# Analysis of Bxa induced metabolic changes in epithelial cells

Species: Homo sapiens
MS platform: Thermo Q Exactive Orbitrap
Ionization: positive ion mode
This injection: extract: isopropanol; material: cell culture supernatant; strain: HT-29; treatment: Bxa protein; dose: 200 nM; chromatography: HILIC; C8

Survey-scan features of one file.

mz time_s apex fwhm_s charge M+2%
277.118 326 3.6e4 6 - -
437.982 326 2.0e4 7 - -
426.158 326 2.0e4 9 - -
189.094 327 1.8e5 1 1 -
334.112 327 2.0e4 4 - -
158.027 327 1.6e5 12 - -
245.074 327 6.4e4 8 - -
395.133 327 2.9e4 9 - -
152.057 327 2.6e4 8 - -
312.130 328 6.4e4 5 - -
527.403 328 5.3e4 4 2 -
221.042 328 2.6e4 10 - -
204.087 328 3.9e4 7 - -
272.982 328 9.5e4 9 - -
274.979 328 2.2e4 9 - -
207.072 329 6.9e4 14 1 -
274.983 329 2.4e4 10 - -
189.094 330 1.9e5 10 - -
283.011 330 1.3e5 9 1 -
204.087 330 6.0e4 2 - -
205.062 330 4.1e4 6 - -
155.054 330 2.5e4 4 - -
278.032 330 1.9e4 9 - -
118.086 330 4.7e4 63 - -
205.075 330 2.4e4 8 - -
183.086 330 2.2e4 8 - -
454.184 330 5.9e4 3 1 -
112.050 330 3.9e4 5 - -
186.076 331 2.7e4 8 - -
248.064 331 1.1e5 4 1 -
222.097 331 4.6e4 8 - -
205.063 331 3.7e4 8 - -
387.148 331 3.6e4 10 - -
451.158 331 2.1e4 3 - -
205.073 332 2.6e4 11 - -
293.113 332 1.9e4 5 - -
380.165 332 8.3e4 3 1 -
204.087 332 6.6e4 2 - -
267.155 332 3.4e4 6 - -
513.388 332 2.7e4 3 2 -
344.228 332 1.4e5 7 1 -
204.087 333 5.8e4 3 1 -
123.100 333 2.6e4 56 - -
420.200 334 6.8e4 3 1 -
652.515 334 4.7e4 4 1 -
327.201 334 2.4e4 7 - -
205.063 334 3.0e4 9 - -
245.161 334 2.9e4 4 - -
155.081 335 3.2e4 5 - -
201.106 335 3.2e4 5 - -
184.080 335 3.0e4 5 - -
280.044 335 3.6e4 5 - -
223.082 335 2.3e4 5 - -
768.554 335 2.3e4 3 1 -
394.180 336 5.5e4 3 1 -
404.164 336 4.9e4 5 1 -
206.111 336 2.9e4 4 - -
443.175 336 2.2e4 5 - -
421.181 336 6.9e4 4 1 -
298.090 336 2.6e4 5 - -
276.108 336 1.8e4 6 - -
136.062 336 1.9e5 4 1 -
238.059 336 6.8e4 5 1 8
549.417 337 6.4e4 3 2 -
353.936 337 2.5e4 14 - -
344.316 337 2.0e4 13 - -
346.180 337 3.5e4 3 1 -
400.147 337 3.2e4 7 1 -
353.084 338 6.6e4 18 - -
486.111 338 2.8e4 5 - -
359.335 339 6.9e4 11 - -
402.243 339 1.8e5 3 1 5
368.259 339 1.1e5 3 1 -
242.284 339 4.1e4 5 1 -
158.027 340 1.4e5 21 - -
295.094 340 1.3e5 8 1 -
316.285 340 5.7e4 13 1 -
286.274 341 8.3e4 20 - -
335.095 341 6.7e4 9 1 -
250.178 341 3.3e4 13 - -
205.063 341 1.9e4 5 - -
464.129 341 1.8e5 9 1 -
386.215 341 1.6e5 3 1 4
277.090 341 1.2e5 6 1 -
314.086 341 4.9e4 4 1 -
356.093 341 2.4e4 4 - -
160.062 341 2.1e4 4 - -
288.299 341 1.9e4 7 - -
260.165 341 1.9e4 7 - -
535.401 341 2.6e4 3 2 -
349.122 342 1.6e5 4 1 5
420.348 342 2.8e4 6 - -
184.986 342 5.2e4 8 - -
287.889 342 4.7e4 2 - -
131.930 342 4.4e4 2 - -
496.067 342 2.7e4 7 - -
203.931 342 2.7e4 4 - -
186.981 342 2.3e4 6 - -
344.353 342 2.0e4 12 - -
205.928 342 1.8e4 4 - -
272.295 342 1.2e5 12 1 -
332.331 342 3.0e4 5 1 -
408.112 343 2.9e4 10 - -
192.052 343 2.7e4 9 - -
266.173 343 2.6e4 25 - -
267.098 343 2.5e4 10 - -
196.170 343 1.8e5 3 - -
302.124 343 3.8e4 12 - -
289.080 343 2.8e4 9 - -
203.053 344 6.7e4 18 - -
334.311 344 3.3e4 6 1 -
124.087 344 9.5e4 13 - -
494.812 344 3.0e4 2 - -
174.014 345 5.8e4 4 - -
214.034 345 2.8e4 8 - -
196.170 345 1.9e5 11 - -
571.430 345 3.7e4 3 2 -
495.974 345 2.8e4 2 - -
366.049 345 2.6e4 9 - -
392.316 345 6.5e4 6 1 -
687.216 345 5.3e4 5 1 -
374.327 345 2.9e4 14 1 -
375.066 346 3.1e4 22 - -
304.300 346 2.7e4 4 1 -
394.299 346 2.6e4 9 - -
124.087 346 9.4e4 3 - -
404.172 346 2.2e4 3 1 -
344.122 346 1.9e4 5 - -
313.012 347 6.3e4 6 - -
354.243 347 4.6e4 3 1 -
262.970 347 3.0e4 10 - -
227.979 347 1.8e4 5 - -
271.001 347 1.3e5 7 - -
260.973 347 1.0e5 10 - -
334.994 347 3.7e4 8 - -
288.280 347 6.4e4 2 1 -
288.277 348 2.5e4 5 - -
84.044 348 1.4e5 8 - -
144.982 348 1.4e5 8 - -
138.091 348 2.0e4 5 - -
288.297 348 4.5e4 3 1 -
316.334 348 2.3e4 6 1 -
426.083 348 2.2e4 12 - -
276.232 349 1.9e4 5 - -
124.087 349 8.1e4 2 - -
368.425 350 5.4e4 4 1 -
231.975 350 2.0e4 9 - -
166.072 350 5.3e4 1 - -
314.306 350 2.8e4 19 - -
316.310 350 2.6e4 2 - -
258.109 350 2.0e5 4 1 -
280.091 350 4.6e4 4 - -
72.072 351 2.4e4 14 - -
328.892 351 1.9e4 2 - -
366.267 351 6.5e4 11 1 -
260.165 351 2.8e4 8 1 -
388.255 352 7.7e4 6 1 -
494.812 352 3.8e4 2 - -
174.014 352 9.9e4 12 - -
140.082 352 2.8e4 4 - -
303.884 352 2.3e4 5 - -
225.139 352 2.0e4 4 - -
540.317 353 5.3e4 4 - -
269.021 353 3.9e4 4 - -
236.939 353 2.8e4 7 - -
271.019 353 2.0e4 3 - -
324.955 353 1.9e4 8 - -
593.443 353 3.6e4 3 2 -
236.165 354 1.6e5 3 1 -
258.279 354 4.9e4 5 1 -
541.321 354 1.8e4 4 - -
360.196 354 7.1e4 3 1 -
288.282 354 5.8e4 6 - -
375.919 354 2.6e4 11 - -
278.175 355 2.1e4 13 - -
280.191 355 7.4e4 13 - -
325.039 355 6.3e4 10 1 -
388.158 355 4.4e4 3 1 -
184.072 355 1.8e4 4 - -
272.295 355 9.2e4 5 1 -
235.079 355 9.1e4 8 - -
303.057 355 7.5e4 14 - -
170.092 355 7.1e4 4 1 -
246.095 355 6.4e4 5 - -
304.285 355 5.8e4 21 1 -
170.081 356 1.0e5 12 - -
298.347 356 4.1e4 3 1 -
288.300 356 6.7e4 4 1 -
213.139 356 5.4e4 3 - -
225.160 356 3.9e4 12 - -
360.348 356 3.5e4 13 1 -
458.883 356 3.4e4 6 - -
172.133 356 1.8e4 16 - -
196.170 356 1.7e5 4 - -
456.885 356 3.9e4 6 - -
324.138 356 2.5e4 3 - -
326.212 357 1.3e5 3 1 -
332.316 357 1.1e5 11 1 -
397.081 357 4.2e4 5 1 -
187.999 357 3.5e4 7 - -
273.160 357 4.2e4 2 - -
277.090 357 9.6e4 3 1 -
331.109 357 8.9e4 10 1 6
355.935 357 4.1e4 5 - -
124.087 358 1.1e5 11 - -
353.937 358 9.8e4 5 - -
230.248 358 7.1e4 3 1 -
186.222 358 3.2e4 5 - -
286.177 358 2.3e4 9 - -
430.390 358 2.0e4 5 1 -
262.038 358 1.5e5 4 1 -
288.124 358 6.3e4 2 1 -
74.096 358 5.1e4 65 - -
353.223 358 4.7e4 4 1 -
145.985 358 4.4e4 8 - -
103.956 358 3.0e4 10 - -
288.300 358 5.7e4 4 1 -
516.131 358 4.8e4 2 1 -
182.081 358 3.2e4 3 - -
266.075 358 2.7e4 3 - -
198.081 358 2.4e4 5 - -
288.303 358 2.4e4 5 - -
353.129 358 2.1e4 5 - -
123.964 359 7.9e4 7 - -
284.332 359 6.4e4 4 1 -
717.216 359 3.1e4 3 1 -
219.001 359 2.3e4 5 - -
608.192 359 1.9e4 2 - -
765.181 359 2.2e4 2 - -
220.069 359 2.2e4 4 - -
402.358 359 1.8e4 8 - -
113.964 359 5.3e4 1 - -
365.092 359 4.1e4 8 - -
370.041 359 3.5e4 5 1 49
302.269 359 2.7e4 57 - -
316.310 359 2.4e4 3 - -
112.050 360 8.9e4 2 - -
244.093 360 8.3e4 4 1 -
383.197 360 2.3e4 4 - -
180.087 360 1.7e5 1 - -
138.066 360 1.5e5 2 1 -
457.090 360 9.9e4 3 1 44
615.456 360 3.2e4 3 2 -
310.101 360 3.1e4 4 - -
354.174 360 2.1e4 3 - -
260.009 360 1.1e5 4 1 49
365.119 360 3.5e4 4 - -
316.333 360 2.4e4 2 - -
756.148 360 2.3e4 5 - -
199.085 361 1.1e5 5 - -
339.207 361 5.8e4 4 1 -
506.208 361 2.6e4 4 1 -
550.197 361 2.1e4 4 1 -
427.077 361 1.8e4 6 - -
365.120 361 3.6e4 4 - -
288.120 362 1.2e5 4 1 -
204.087 362 6.3e4 2 - -
336.217 362 4.5e4 3 1 -
325.101 362 2.9e4 1 - -
208.170 362 2.5e4 4 - -
353.104 362 5.2e4 4 - -
288.280 362 4.5e4 2 - -
443.049 363 1.5e5 2 - -
397.043 363 1.3e5 3 1 -
739.159 363 1.2e5 2 - -
433.020 363 1.1e5 2 1 -
775.136 363 4.5e4 2 1 40
494.812 363 4.4e4 2 - -
89.507 363 4.2e4 1 - -
159.969 363 2.2e4 2 - -
219.538 363 2.1e4 2 - -
173.454 363 2.1e4 3 - -
229.071 364 2.8e4 3 1 -
370.202 364 1.9e4 3 - -
288.282 364 5.0e4 2 - -
160.043 364 1.4e5 9 1 6
509.148 364 1.4e5 6 1 -
504.193 364 1.0e5 5 1 -
181.071 364 5.4e4 7 - -
505.177 364 4.5e4 7 - -
685.240 364 4.3e4 8 1 -
90.038 364 3.2e4 7 - -
335.106 364 3.2e4 7 - -
695.233 364 2.8e4 5 1 -
684.256 364 2.5e4 6 - -
671.201 364 2.2e4 7 1 -
704.214 364 2.1e4 7 2 -
162.076 364 1.8e4 8 - -
277.092 365 1.7e5 7 1 -
347.095 365 1.6e5 5 - -
109.028 365 1.3e5 6 - -
99.044 365 1.2e5 7 1 -
221.096 365 6.1e4 5 - -
689.212 365 4.0e4 7 1 -
229.071 365 3.4e4 5 1 -
432.172 365 1.9e4 7 - -
90.037 365 3.7e4 7 - -
211.060 365 3.5e4 6 - -
523.187 365 3.3e4 6 1 -
487.166 365 3.3e4 6 - -
186.076 365 3.2e4 6 - -
291.096 365 3.0e4 7 - -
174.185 365 2.8e4 4 - -
202.180 365 2.8e4 5 - -
433.020 365 1.4e5 1 - -
445.049 365 1.2e5 1 - -
396.035 365 9.5e4 1 - -
275.993 365 8.8e4 1 - -
388.182 365 8.7e4 15 - -
247.081 365 7.3e4 7 - -
113.964 365 6.6e4 1 - -
253.071 365 6.2e4 7 - -
738.151 365 6.1e4 2 - -
182.985 365 5.8e4 1 - -
775.136 365 5.3e4 2 - -
361.135 365 5.3e4 7 - -
576.099 365 4.9e4 1 - -
233.982 365 4.8e4 1 - -
447.045 365 4.3e4 1 - -
89.507 365 4.2e4 2 - -
426.213 365 4.0e4 4 1 -
392.041 365 3.8e4 2 - -
277.001 365 3.5e4 1 - -
370.084 365 3.3e4 2 - -
294.003 365 3.1e4 4 - -
414.046 365 3.0e4 2 - -
558.088 365 2.8e4 2 - -
155.974 365 2.6e4 1 - -
540.644 365 2.5e4 5 - -
438.128 365 2.5e4 3 - -
442.052 365 2.3e4 3 - -
173.453 365 2.2e4 6 - -
441.054 365 2.1e4 3 - -
371.084 365 2.0e4 4 - -
622.168 365 2.0e4 2 - -
204.087 366 1.3e5 4 - -
81.033 366 2.4e4 7 - -
223.060 366 1.9e4 6 - -
98.032 366 5.5e4 6 - -
271.081 366 2.0e5 7 1 -
115.039 366 3.0e4 8 - -
713.703 366 2.4e4 2 - -
540.144 366 2.2e4 2 - -
145.052 366 1.9e4 5 - -
360.164 367 1.0e5 3 1 -
241.071 367 4.2e4 7 - -
325.125 367 3.7e4 4 - -
360.171 367 2.7e4 7 - -
168.065 367 2.9e4 7 - -
348.099 367 2.3e4 6 - -
325.122 367 2.0e4 3 - -
109.028 368 9.2e4 2 - -
397.043 369 1.5e5 3 - -
228.098 369 1.3e5 3 1 -
182.985 369 4.8e4 3 - -
113.964 369 4.4e4 1 - -
433.020 369 4.3e4 2 - -
533.156 369 2.8e4 10 - -
444.052 369 2.5e4 1 - -
159.969 369 2.0e4 2 - -
141.959 369 1.5e5 2 - -
432.281 369 5.5e4 6 1 -
455.189 369 4.9e4 2 1 -
265.112 369 2.7e4 3 - -
558.307 369 2.7e4 3 1 -
341.223 369 2.2e4 3 1 -
203.139 369 2.1e4 4 - -
438.047 369 2.0e4 5 - -
225.160 369 1.9e4 10 - -
154.966 369 1.9e4 2 - -
258.109 370 1.1e5 3 1 -
126.066 370 6.9e4 3 - -
196.170 370 1.6e5 11 - -
332.316 371 6.7e4 5 - -
349.132 371 4.4e4 13 - -
427.076 371 1.9e4 18 - -
381.080 371 1.9e5 13 1 6
196.170 371 1.6e5 1 - -
707.222 371 1.5e5 20 - -
122.096 372 1.5e5 11 - -
159.092 372 8.1e4 4 1 -
353.130 372 3.5e4 7 - -
368.113 372 3.4e4 15 - -
91.276 372 1.8e4 14 - -
717.215 372 5.8e4 13 - -
708.226 372 4.1e4 13 - -
196.170 373 2.0e5 5 - -
74.096 373 6.3e4 5 - -
150.058 373 2.7e4 4 - -
494.812 373 5.2e4 3 - -
512.103 373 4.0e4 4 - -
318.149 373 3.2e4 2 1 -
121.966 373 1.9e5 8 - -
123.964 373 9.5e4 7 - -
103.956 373 3.6e4 7 - -
195.036 373 2.8e4 15 - -
369.384 374 5.1e4 3 1 -
357.968 374 2.1e4 8 - -
718.219 374 2.0e4 14 - -
303.884 374 6.2e4 3 - -
